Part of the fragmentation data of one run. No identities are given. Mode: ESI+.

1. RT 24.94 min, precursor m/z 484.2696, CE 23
55.063   33%; 80.875   34%; 308.897   34%; 330.176   43%; 377.171   34%; 380.672   44%; 405.036   35%; 484.273   100%

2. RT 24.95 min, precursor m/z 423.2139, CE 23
71.996   8%; 146.046   9%; 168.977   8%; 225.932   8%; 262.968   8%; 354.397   10%; 423.214   100%

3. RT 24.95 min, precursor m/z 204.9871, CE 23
88.978   15%; 108.108   15%; 173.820   13%; 204.987   100%

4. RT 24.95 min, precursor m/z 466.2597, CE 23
160.088   59%; 202.066   100%; 215.910   54%; 304.209   60%; 345.901   65%

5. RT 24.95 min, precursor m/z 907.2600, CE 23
111.957   52%; 159.115   49%; 202.089   100%; 307.807   65%; 314.331   53%; 373.222   49%; 624.429   56%

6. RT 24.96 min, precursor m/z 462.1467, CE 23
113.949   57%; 123.957   59%; 202.066   100%; 310.372   65%

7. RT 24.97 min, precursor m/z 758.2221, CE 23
221.085   17%; 225.043   16%; 239.095   20%; 281.051   29%; 299.062   100%; 355.069   42%; 359.029   31%; 415.037   47%; 429.088   58%; 503.108   52%

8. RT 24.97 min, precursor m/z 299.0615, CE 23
71.985   58%; 74.965   58%; 95.087   67%; 202.089   100%; 263.145   67%; 299.061   86%

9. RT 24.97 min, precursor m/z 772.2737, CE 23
88.077   80%; 103.893   77%; 128.916   83%; 239.095   84%; 306.373   100%; 346.147   80%; 354.348   89%; 371.347   79%; 489.814   74%; 556.830   99%

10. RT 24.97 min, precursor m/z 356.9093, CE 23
73.047   100%; 130.166   68%; 144.848   68%; 176.974   72%

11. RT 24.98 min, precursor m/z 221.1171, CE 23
83.918   5%; 90.977   26%; 177.128   7%; 202.066   7%; 221.117   100%

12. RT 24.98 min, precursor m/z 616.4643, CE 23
67.904   50%; 88.979   65%; 202.066   100%; 214.987   49%; 242.230   61%

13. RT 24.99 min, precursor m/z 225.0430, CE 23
177.875   21%; 184.883   23%; 209.858   21%; 225.043   100%

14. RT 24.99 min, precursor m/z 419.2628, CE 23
65.897   100%; 83.089   81%; 189.834   88%; 366.913   94%

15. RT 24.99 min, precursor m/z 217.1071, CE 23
73.880   19%; 111.965   18%; 135.098   16%; 155.070   40%; 202.066   29%; 217.107   100%

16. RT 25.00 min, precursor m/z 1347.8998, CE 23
155.566   90%; 187.530   87%; 216.559   86%; 312.597   81%; 337.292   90%; 451.698   99%; 499.052   100%

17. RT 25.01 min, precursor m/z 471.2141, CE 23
71.093   32%; 113.977   30%; 162.980   29%; 181.785   30%; 202.066   54%; 202.089   55%; 214.879   27%; 250.792   26%; 289.729   29%; 471.215   100%

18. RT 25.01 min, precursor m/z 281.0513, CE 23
58.215   59%; 63.358   42%; 65.007   41%; 69.660   52%; 84.026   48%; 100.251   43%; 135.771   51%; 141.277   44%; 281.052   100%

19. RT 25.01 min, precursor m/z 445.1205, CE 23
92.060   52%; 103.008   58%; 174.996   60%; 238.866   67%; 359.029   100%; 441.893   62%

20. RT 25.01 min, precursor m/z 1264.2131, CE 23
202.089   100%; 208.167   48%; 242.779   51%; 367.839   54%; 381.422   60%; 558.035   52%

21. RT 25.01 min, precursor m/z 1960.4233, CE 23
163.774   85%; 204.410   87%; 248.020   78%; 275.072   89%; 459.399   81%; 627.372   86%; 1698.734   100%

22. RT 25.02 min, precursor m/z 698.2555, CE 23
107.967   41%; 208.967   34%; 221.086   49%; 234.007   34%; 239.095   69%; 240.280   34%; 286.925   36%; 295.103   100%; 369.123   65%; 393.403   34%

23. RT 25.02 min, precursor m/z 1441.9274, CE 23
167.917   85%; 272.811   84%; 299.253   90%; 580.876   92%; 779.068   100%

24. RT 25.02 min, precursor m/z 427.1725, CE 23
51.374   21%; 55.882   22%; 58.846   20%; 59.817   19%; 68.437   28%; 77.129   20%; 79.693   19%; 85.325   22%; 138.015   24%; 427.172   100%

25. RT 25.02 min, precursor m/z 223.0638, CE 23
54.039   16%; 65.024   16%; 77.995   14%; 86.084   16%; 192.166   15%; 207.031   17%; 223.064   100%

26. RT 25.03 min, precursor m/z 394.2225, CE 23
88.978   100%; 114.942   82%; 157.896   81%; 166.980   79%; 181.950   88%; 199.133   86%; 348.381   75%

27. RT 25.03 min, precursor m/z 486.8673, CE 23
53.137   94%; 65.841   83%; 66.240   94%; 78.033   100%; 79.396   100%; 171.990   88%; 235.592   84%; 260.979   97%

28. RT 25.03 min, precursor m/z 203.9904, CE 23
138.867   19%; 181.021   20%; 203.991   100%

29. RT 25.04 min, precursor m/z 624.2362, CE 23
153.183   92%; 206.261   88%; 206.879   98%; 295.103   100%; 347.345   88%; 428.967   98%

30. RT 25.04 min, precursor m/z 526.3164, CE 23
68.925   80%; 68.974   86%; 197.037   100%; 370.180   89%; 433.188   99%

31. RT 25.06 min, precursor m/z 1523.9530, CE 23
174.216   62%; 176.174   62%; 188.382   63%; 191.246   60%; 196.507   61%; 202.066   100%; 314.808   69%; 394.821   66%; 444.389   66%; 1031.377   66%

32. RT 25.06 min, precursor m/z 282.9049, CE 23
58.021   88%; 60.949   96%; 141.031   86%; 227.954   93%; 238.036   100%; 261.000   94%

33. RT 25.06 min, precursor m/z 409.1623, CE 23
51.987   30%; 310.150   31%; 318.794   37%; 388.873   30%; 409.163   100%

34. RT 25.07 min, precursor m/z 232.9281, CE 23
57.916   100%; 59.954   100%

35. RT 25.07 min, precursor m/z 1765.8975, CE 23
154.253   99%; 160.935   84%; 164.372   100%; 170.404   79%; 226.237   85%; 276.233   86%; 316.299   93%; 413.759   85%; 658.616   90%

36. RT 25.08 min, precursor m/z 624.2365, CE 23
151.863   90%; 361.291   82%; 492.305   100%; 606.055   76%

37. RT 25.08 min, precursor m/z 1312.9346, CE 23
143.878   49%; 202.089   100%; 283.827   53%; 302.165   58%; 310.875   49%; 330.691   50%; 703.413   57%

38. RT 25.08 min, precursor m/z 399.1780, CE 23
130.030   2%; 250.185   3%; 285.028   3%; 399.178   100%

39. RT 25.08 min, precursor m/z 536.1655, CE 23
59.067   19%; 79.990   20%; 104.046   18%; 203.085   100%; 281.052   41%; 299.062   49%; 415.037   33%; 503.109   23%

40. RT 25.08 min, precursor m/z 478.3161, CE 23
68.528   59%; 76.015   53%; 112.514   54%; 121.687   55%; 202.066   100%; 213.520   52%

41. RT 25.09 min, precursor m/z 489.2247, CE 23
58.960   8%; 77.080   8%; 78.966   9%; 244.207   8%; 296.881   8%; 398.204   8%; 434.126   8%; 489.225   100%

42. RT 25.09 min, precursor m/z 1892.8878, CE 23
174.047   75%; 202.604   79%; 226.024   100%; 446.144   75%; 566.685   84%; 1353.961   89%; 1460.013   86%; 1608.083   88%

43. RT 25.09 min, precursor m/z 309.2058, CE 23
69.898   84%; 149.896   86%; 160.913   100%; 193.074   88%; 287.067   86%

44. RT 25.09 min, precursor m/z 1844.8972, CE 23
166.088   56%; 184.293   64%; 202.089   100%; 279.088   61%; 328.095   57%; 382.732   56%; 718.256   57%; 833.087   63%; 1081.941   68%; 1643.514   70%

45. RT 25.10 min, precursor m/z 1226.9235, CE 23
178.810   71%; 208.157   77%; 230.167   83%; 232.209   75%; 241.907   78%; 431.514   83%; 436.052   100%; 1040.004   80%

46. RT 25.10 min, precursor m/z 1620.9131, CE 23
166.331   52%; 202.089   100%; 219.656   46%; 249.855   49%; 313.708   48%; 329.214   53%; 355.922   58%; 555.971   63%; 848.275   63%; 1200.327   51%

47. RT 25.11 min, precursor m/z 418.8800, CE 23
58.929   19%; 125.076   18%; 203.085   100%; 378.346   24%; 401.393   21%

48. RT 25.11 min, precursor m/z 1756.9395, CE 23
154.191   77%; 168.930   73%; 171.017   77%; 172.178   72%; 205.246   72%; 249.967   83%; 468.493   77%; 1091.292   85%; 1188.678   84%; 1204.632   100%

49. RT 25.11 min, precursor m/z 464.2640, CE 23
69.027   88%; 86.999   93%; 137.823   96%; 181.812   91%; 202.046   91%; 397.212   100%

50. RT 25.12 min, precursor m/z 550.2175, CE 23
79.936   85%; 88.002   92%; 107.884   87%; 184.817   93%; 194.810   96%; 264.073   100%

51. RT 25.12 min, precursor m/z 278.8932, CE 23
88.978   100%

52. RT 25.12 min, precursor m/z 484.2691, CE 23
88.114   80%; 103.983   85%; 118.833   90%; 122.971   83%; 150.184   82%; 170.126   78%; 253.237   85%; 287.015   98%; 484.275   100%

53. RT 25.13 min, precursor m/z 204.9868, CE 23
88.978   21%; 108.083   10%; 121.145   10%; 204.987   100%

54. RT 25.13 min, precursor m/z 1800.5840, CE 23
267.357   85%; 487.951   98%; 492.966   96%; 687.145   100%; 842.400   95%; 1024.723   96%

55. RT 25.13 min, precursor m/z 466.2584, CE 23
58.938   94%; 96.119   100%; 111.887   95%; 169.040   95%

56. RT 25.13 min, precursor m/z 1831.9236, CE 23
151.390   92%; 153.264   78%; 155.407   85%; 599.192   100%; 738.877   95%; 970.785   97%; 1271.046   96%

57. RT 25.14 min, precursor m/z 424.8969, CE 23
84.907   47%; 85.062   48%; 103.925   50%; 127.086   50%; 168.861   55%; 202.089   100%; 243.902   56%; 264.974   53%; 318.333   58%; 416.502   46%

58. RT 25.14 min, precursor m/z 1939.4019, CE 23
160.102   85%; 160.649   98%; 189.540   87%; 405.308   89%; 925.798   93%; 940.497   93%; 1912.202   100%

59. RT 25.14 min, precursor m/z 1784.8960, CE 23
193.790   61%; 202.089   100%; 303.424   61%; 489.498   58%; 518.197   56%; 592.865   54%; 640.061   56%; 1338.112   62%; 1456.952   63%; 1463.177   54%

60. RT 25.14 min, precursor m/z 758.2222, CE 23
167.055   12%; 221.085   14%; 239.095   19%; 281.051   24%; 299.062   100%; 355.070   42%; 359.028   29%; 415.037   42%; 429.088   58%; 503.108   60%

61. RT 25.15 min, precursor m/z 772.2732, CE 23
186.841   67%; 201.953   78%; 202.089   100%; 242.753   79%; 484.501   78%; 717.925   79%

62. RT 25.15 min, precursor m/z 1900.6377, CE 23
175.576   80%; 265.971   89%; 298.908   89%; 347.953   85%; 411.274   84%; 477.315   82%; 497.766   83%; 498.651   88%; 994.059   98%; 1367.437   100%

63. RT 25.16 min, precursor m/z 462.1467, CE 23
53.122   100%; 61.455   69%; 67.061   74%; 82.945   67%; 88.228   68%; 89.824   75%; 100.337   79%; 176.236   76%; 198.597   67%; 416.119   82%

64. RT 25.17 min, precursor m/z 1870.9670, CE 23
202.089   100%; 237.398   60%; 304.591   62%; 321.088   66%; 467.703   66%; 1126.764   73%

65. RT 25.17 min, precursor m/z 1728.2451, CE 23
178.456   60%; 189.708   57%; 202.089   100%; 237.694   63%; 269.119   62%; 277.995   63%; 300.812   58%; 352.307   60%; 445.002   58%; 980.100   63%

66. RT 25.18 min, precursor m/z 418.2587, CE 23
71.916   60%; 88.908   58%; 93.071   57%; 128.109   51%; 202.066   100%; 224.036   54%; 242.265   64%; 265.140   54%

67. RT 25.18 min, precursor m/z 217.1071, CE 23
72.100   20%; 155.070   34%; 210.831   21%; 217.107   100%

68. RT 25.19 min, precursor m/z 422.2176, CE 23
52.919   85%; 56.991   94%; 87.868   97%; 155.180   96%; 195.009   86%; 330.362   100%

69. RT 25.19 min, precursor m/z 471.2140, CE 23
73.931   19%; 231.885   23%; 237.097   20%; 276.020   24%; 471.213   100%

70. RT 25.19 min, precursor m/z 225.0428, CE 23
53.905   42%; 77.883   35%; 202.901   45%; 225.043   100%

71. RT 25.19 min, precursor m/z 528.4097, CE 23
57.697   95%; 60.737   94%; 209.118   100%; 297.247   91%; 340.375   87%

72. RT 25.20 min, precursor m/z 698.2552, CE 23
99.034   50%; 121.102   50%; 140.120   59%; 202.089   95%; 221.084   62%; 239.094   78%; 283.241   56%; 295.103   77%; 369.121   100%; 536.425   53%

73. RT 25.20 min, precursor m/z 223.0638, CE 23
103.849   11%; 110.903   14%; 223.064   100%

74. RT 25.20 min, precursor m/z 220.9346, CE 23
90.977   90%; 119.034   21%; 203.086   100%

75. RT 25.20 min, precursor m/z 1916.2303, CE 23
184.915   67%; 217.397   84%; 243.401   68%; 322.352   68%; 423.025   100%; 473.198   80%; 822.400   83%; 902.600   87%; 1031.059   90%; 1406.914   87%

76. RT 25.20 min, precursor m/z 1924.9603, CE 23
286.182   73%; 296.453   100%; 419.513   79%; 482.567   76%; 693.787   76%; 856.802   89%; 1409.143   96%

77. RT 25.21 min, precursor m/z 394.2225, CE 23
108.931   61%; 179.035   60%; 202.089   100%; 312.719   62%; 365.678   74%

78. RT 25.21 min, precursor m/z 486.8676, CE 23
79.128   69%; 100.456   83%; 101.759   76%; 118.830   83%; 140.751   82%; 148.357   72%; 205.672   77%; 249.335   78%; 262.782   100%; 394.326   70%

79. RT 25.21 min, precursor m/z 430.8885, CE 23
55.478   45%; 56.718   43%; 64.597   37%; 71.446   40%; 88.255   41%; 90.534   37%; 115.025   38%; 156.769   39%; 299.418   43%; 361.025   100%

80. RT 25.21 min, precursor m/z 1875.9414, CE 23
162.297   95%; 204.423   88%; 282.330   100%; 600.124   91%; 1059.172   93%; 1315.879   88%; 1527.475   92%; 1561.961   86%

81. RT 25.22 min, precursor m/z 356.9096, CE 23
69.941   50%; 202.089   100%; 287.007   61%; 289.951   55%

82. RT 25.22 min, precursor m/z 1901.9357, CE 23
186.541   84%; 227.076   96%; 299.794   91%; 412.082   98%; 672.409   94%; 913.629   100%; 1069.778   98%; 1324.037   91%; 1736.653   92%

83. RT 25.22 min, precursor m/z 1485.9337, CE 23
172.166   89%; 258.193   74%; 300.132   76%; 335.700   70%; 345.684   71%; 817.424   79%; 848.202   100%; 854.161   78%; 907.580   86%; 1020.622   78%

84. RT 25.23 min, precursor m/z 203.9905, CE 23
61.938   13%; 88.978   14%; 102.886   15%; 203.991   100%

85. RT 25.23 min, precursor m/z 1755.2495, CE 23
284.618   76%; 353.349   82%; 380.851   74%; 699.903   80%; 1032.197   92%; 1699.007   100%

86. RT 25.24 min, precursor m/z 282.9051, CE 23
76.023   66%; 105.085   62%; 202.066   100%

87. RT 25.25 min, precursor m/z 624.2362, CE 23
83.026   58%; 90.977   55%; 147.835   65%; 183.056   56%; 202.066   100%; 362.403   62%; 498.679   64%; 619.664   62%

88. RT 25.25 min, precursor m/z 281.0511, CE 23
63.033   60%; 142.817   48%; 281.050   100%

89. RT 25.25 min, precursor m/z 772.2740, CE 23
123.021   100%; 149.919   94%; 198.085   80%; 218.068   98%; 293.284   84%; 562.446   90%; 588.264   92%; 707.869   99%

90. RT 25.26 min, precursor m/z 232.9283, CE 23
66.892   98%; 82.959   100%; 100.038   98%

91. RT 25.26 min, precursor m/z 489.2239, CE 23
63.942   6%; 327.272   6%; 487.543   7%; 489.225   100%

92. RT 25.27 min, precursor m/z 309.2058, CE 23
109.989   100%; 141.813   83%; 158.089   90%; 300.167   98%

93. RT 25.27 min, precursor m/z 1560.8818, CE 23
152.222   88%; 197.774   94%; 202.275   87%; 356.222   96%; 548.298   89%; 631.990   100%; 727.153   92%; 928.802   89%; 948.372   100%; 1237.420   90%

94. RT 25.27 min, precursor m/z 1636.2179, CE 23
177.589   92%; 189.725   99%; 213.642   93%; 284.643   93%; 306.766   98%; 416.623   99%; 420.372   100%; 501.459   93%; 573.027   99%; 1159.553   98%

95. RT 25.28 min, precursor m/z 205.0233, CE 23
59.984   12%; 60.063   12%; 66.037   11%; 88.978   18%; 189.088   12%; 205.023   100%

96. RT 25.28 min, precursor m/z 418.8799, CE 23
121.019   52%; 125.899   46%; 202.066   100%; 285.239   49%; 389.718   56%; 391.149   52%

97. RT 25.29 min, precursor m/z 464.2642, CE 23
67.933   51%; 197.894   45%; 202.089   100%; 206.854   59%; 389.022   53%; 447.715   61%

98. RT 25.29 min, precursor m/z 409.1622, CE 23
115.873   38%; 202.066   82%; 318.791   43%; 321.337   37%; 409.163   100%

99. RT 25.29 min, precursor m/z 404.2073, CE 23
60.904   88%; 68.994   82%; 145.957   91%; 229.272   100%

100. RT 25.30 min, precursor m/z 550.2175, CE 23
70.989   80%; 90.985   95%; 123.111   83%; 429.354   100%

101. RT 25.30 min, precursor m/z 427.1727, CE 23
66.026   22%; 136.919   21%; 155.119   24%; 259.029   21%; 383.032   25%; 427.173   100%

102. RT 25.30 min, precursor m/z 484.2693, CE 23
120.094   49%; 135.080   58%; 202.066   100%; 484.275   100%

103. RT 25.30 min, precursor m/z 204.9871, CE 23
88.978   11%; 107.089   11%; 202.089   21%; 204.987   100%

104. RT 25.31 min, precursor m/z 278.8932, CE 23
134.117   83%; 134.918   100%; 252.073   90%

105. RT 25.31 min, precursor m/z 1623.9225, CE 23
233.096   86%; 292.130   96%; 300.657   84%; 359.162   90%; 498.813   91%; 1229.588   100%

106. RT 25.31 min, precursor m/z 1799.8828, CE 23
159.653   50%; 175.745   50%; 189.442   46%; 189.765   51%; 202.089   100%; 282.093   51%; 304.793   54%; 437.870   49%

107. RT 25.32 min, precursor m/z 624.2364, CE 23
89.903   74%; 145.027   71%; 271.732   82%; 282.173   89%; 345.222   88%; 391.416   100%; 443.138   77%

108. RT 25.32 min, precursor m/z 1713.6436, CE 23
165.669   59%; 202.089   100%; 228.092   57%; 281.512   57%; 310.730   49%; 584.056   54%; 644.038   52%; 684.967   61%; 783.826   62%; 839.805   54%

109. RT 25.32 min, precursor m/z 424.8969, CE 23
61.960   55%; 193.128   53%; 202.066   100%; 210.914   54%; 222.743   60%; 306.066   57%; 392.475   56%

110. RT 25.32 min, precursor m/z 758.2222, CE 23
221.084   13%; 225.043   10%; 239.095   20%; 281.051   23%; 299.062   100%; 355.070   27%; 359.028   30%; 415.037   45%; 429.089   63%; 503.107   43%

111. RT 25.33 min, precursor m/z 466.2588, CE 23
67.992   86%; 198.223   100%; 302.195   98%; 441.286   97%

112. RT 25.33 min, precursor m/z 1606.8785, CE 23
154.266   80%; 167.880   80%; 229.519   90%; 244.816   81%; 253.250   99%; 557.953   92%; 1240.234   100%

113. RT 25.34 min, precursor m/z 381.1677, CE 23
141.829   7%; 223.092   7%; 248.759   6%; 277.044   6%; 381.168   100%

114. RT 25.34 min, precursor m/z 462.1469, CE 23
55.036   69%; 111.125   90%; 194.828   78%; 312.765   86%; 400.488   100%; 416.228   87%

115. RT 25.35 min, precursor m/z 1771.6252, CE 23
157.036   81%; 196.070   82%; 255.009   74%; 315.376   77%; 396.780   84%; 435.673   77%; 905.408   100%; 914.010   93%; 932.584   80%; 1263.555   98%

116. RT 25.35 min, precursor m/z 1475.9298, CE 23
168.915   41%; 181.942   54%; 202.066   100%; 202.089   91%; 238.270   48%; 275.842   54%; 753.381   54%; 906.486   56%; 1194.929   48%

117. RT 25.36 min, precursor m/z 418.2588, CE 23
51.549   68%; 61.440   67%; 130.231   88%; 155.259   76%; 222.630   69%; 237.232   67%; 269.600   70%; 293.694   74%; 350.893   100%; 378.622   72%

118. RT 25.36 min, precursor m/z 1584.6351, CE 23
173.655   78%; 213.123   88%; 309.234   97%; 330.795   85%; 343.819   100%; 392.329   89%; 437.130   95%; 631.480   96%

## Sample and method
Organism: Homo sapiens
Instrument: Thermo Orbitrap Exploris 240
Preparation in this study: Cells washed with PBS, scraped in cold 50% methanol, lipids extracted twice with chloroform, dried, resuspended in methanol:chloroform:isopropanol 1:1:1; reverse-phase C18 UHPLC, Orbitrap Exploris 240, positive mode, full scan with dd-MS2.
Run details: treatment: mock infection; material: cultured fibroblast cells; time: 24 hours post infection; strain: HFF-hTERT fibroblasts; sample source: Primary human fibroblast cells (HFF)
Dataset: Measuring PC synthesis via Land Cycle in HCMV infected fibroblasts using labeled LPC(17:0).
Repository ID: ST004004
